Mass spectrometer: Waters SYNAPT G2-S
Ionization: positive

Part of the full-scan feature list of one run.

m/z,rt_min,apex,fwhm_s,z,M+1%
196.002,1.02,1.9e2,9,-,-
396.908,1.02,1.7e2,8,-,-
490.847,1.05,5.3e2,62,-,-
214.923,1.05,3.3e2,14,-,-
554.792,1.05,2.9e2,7,-,-
240.958,1.05,2.6e2,11,-,-
336.935,1.05,2.6e2,20,-,-
428.861,1.05,2.5e2,10,-,-
168.963,1.05,2.2e2,8,-,-
369.884,1.05,2.0e2,14,-,-
395.878,1.07,5.2e2,47,-,-
393.877,1.07,4.8e2,32,-,-
266.884,1.07,3.4e2,18,-,-
374.877,1.07,3.2e2,14,-,-
354.854,1.07,3.2e2,9,-,-
191.991,1.07,2.9e2,18,-,-
498.830,1.07,2.5e2,16,-,-
752.706,1.07,1.6e2,10,-,-
384.935,1.08,4.9e2,16,-,-
474.819,1.08,4.3e2,46,-,-
382.883,1.08,3.4e2,10,-,-
226.951,1.08,2.8e2,14,-,-
567.810,1.08,2.4e2,6,-,-
431.868,1.08,2.1e2,7,-,-
325.897,1.08,1.9e2,4,-,-
151.922,1.08,1.5e2,7,-,-
344.900,1.10,3.9e2,21,-,-
329.880,1.10,3.7e2,10,-,-
204.027,1.10,3.3e2,43,-,-
476.818,1.10,3.0e2,8,-,-
540.820,1.10,2.5e2,8,-,-
499.834,1.10,2.5e2,15,-,-
614.764,1.10,2.2e2,5,-,-
132.988,1.10,2.0e2,18,-,-
586.843,1.10,1.8e2,17,-,-
432.884,1.10,1.5e2,6,-,-
284.924,1.12,4.0e2,18,-,-
416.903,1.12,3.1e2,7,-,-
492.845,1.12,2.8e2,7,-,-
340.884,1.12,2.6e2,9,-,-
510.857,1.12,2.4e2,27,-,-
179.064,1.12,2.4e2,9,-,-
168.975,1.12,2.3e2,7,-,-
324.950,1.12,1.8e2,10,-,-
372.895,1.13,4.7e2,29,-,-
244.949,1.13,4.3e2,9,-,-
178.959,1.13,3.6e2,12,-,-
252.943,1.13,3.6e2,15,-,-
302.926,1.13,3.3e2,14,-,-
672.732,1.13,3.2e2,20,-,-
181.978,1.13,2.7e2,12,-,-
470.855,1.13,2.7e2,11,-,-
295.907,1.13,2.5e2,6,-,-
212.947,1.13,2.4e2,6,-,-
396.271,1.13,2.2e2,14,-,-
487.831,1.13,2.2e2,8,-,-
274.931,1.15,6.0e2,45,-,-
448.880,1.15,5.8e2,26,-,-
283.928,1.15,4.2e2,27,-,-
400.903,1.15,3.8e2,26,-,-
308.921,1.15,3.7e2,36,-,-
455.859,1.15,3.5e2,25,-,-
158.962,1.15,3.5e2,18,-,-
361.885,1.15,3.1e2,8,-,-
431.827,1.15,2.8e2,23,-,-
404.876,1.15,2.3e2,9,-,-
278.916,1.15,2.3e2,4,-,-
403.875,1.15,2.0e2,10,-,-
384.882,1.15,1.9e2,6,-,-
336.876,1.17,4.1e2,29,-,-
219.926,1.17,3.5e2,14,-,-
361.894,1.17,3.2e2,8,-,-
163.997,1.17,2.2e2,12,-,-
105.003,1.17,2.1e2,7,-,-
206.006,1.19,4.1e2,20,-,-
245.935,1.19,3.8e2,23,-,-
380.899,1.19,3.4e2,55,-,-
312.887,1.19,2.4e2,11,-,-
429.863,1.19,2.3e2,10,-,-
114.971,1.19,1.8e2,8,-,-
140.953,1.19,1.8e2,4,-,-
254.946,1.19,1.7e2,20,-,-
158.970,1.20,3.9e2,32,-,-
492.816,1.20,3.4e2,23,-,-
552.787,1.20,3.4e2,14,-,-
362.898,1.20,3.1e2,6,-,-
308.894,1.20,2.5e2,11,-,-
168.966,1.20,2.4e2,6,-,-
138.976,1.20,2.3e2,33,-,-
426.853,1.20,1.8e2,11,-,-
350.888,1.22,5.3e2,10,-,-
368.887,1.22,5.0e2,18,-,-
356.888,1.22,3.6e2,8,-,-
366.870,1.22,3.2e2,10,-,-
322.912,1.22,3.2e2,15,-,-
220.022,1.22,3.0e2,20,-,-
358.887,1.22,2.6e2,14,-,-
487.826,1.22,2.6e2,7,-,-
361.903,1.22,2.3e2,9,-,-
329.893,1.22,2.1e2,12,-,-
